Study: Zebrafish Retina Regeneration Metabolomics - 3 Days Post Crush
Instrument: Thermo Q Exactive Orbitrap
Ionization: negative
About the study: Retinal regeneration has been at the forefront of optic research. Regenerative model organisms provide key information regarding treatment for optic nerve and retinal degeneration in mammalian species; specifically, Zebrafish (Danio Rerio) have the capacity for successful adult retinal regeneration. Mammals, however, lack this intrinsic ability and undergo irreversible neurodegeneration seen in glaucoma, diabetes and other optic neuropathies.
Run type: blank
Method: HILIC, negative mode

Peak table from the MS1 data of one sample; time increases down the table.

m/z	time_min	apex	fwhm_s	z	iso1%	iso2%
293.946	13.72	3.6e4	7	-	-	-
240.970	13.72	3.4e4	15	-	-	-
187.134	13.72	3.2e4	7	-	-	-
143.034	13.74	5.1e4	104	-	-	-
161.935	13.74	4.5e4	9	-	-	-
129.030	13.74	3.3e4	9	-	-	-
147.004	13.76	5.6e4	13	-	-	-
158.952	13.76	3.2e4	7	-	-	-
172.106	13.78	3.4e4	22	-	-	-
225.062	13.79	3.7e4	7	-	-	-
167.065	13.79	3.4e4	10	-	-	-
161.942	13.81	6.1e4	16	-	-	-
234.820	13.81	6.0e4	28	-	-	-
98.948	13.81	3.8e4	7	-	-	-
116.941	13.83	7.5e4	57	-	-	-
203.056	13.83	4.4e4	59	-	-	-
337.237	13.83	4.1e4	46	-	-	-
117.003	13.83	3.8e4	27	-	-	-
202.906	13.85	9.6e4	20	-	-	-
339.201	13.85	5.9e4	136	-	-	-
411.113	13.85	3.6e4	6	-	-	-
258.845	13.85	3.6e4	15	-	-	-
257.820	13.85	3.3e4	8	-	-	-
133.016	13.86	5.2e4	14	-	-	-
145.076	13.86	3.9e4	13	-	-	-
146.053	13.86	3.5e4	30	-	-	-
228.205	13.88	4.6e4	45	-	-	-
461.016	13.88	4.1e4	14	-	-	-
207.114	13.88	3.1e4	6	-	-	-
215.129	13.88	2.8e4	7	-	-	-
158.944	13.90	9.5e4	16	-	-	-
97.930	13.90	3.9e4	9	-	-	-
240.942	13.90	3.4e4	30	-	-	-
204.924	13.92	5.3e4	82	-	-	-
218.895	13.92	4.6e4	38	-	-	-
148.023	13.92	4.1e4	45	-	-	-
195.087	13.92	4.1e4	12	-	-	-
149.060	13.92	3.7e4	8	-	-	-
141.055	13.92	3.7e4	18	-	-	-
158.090	13.92	3.6e4	8	-	-	-
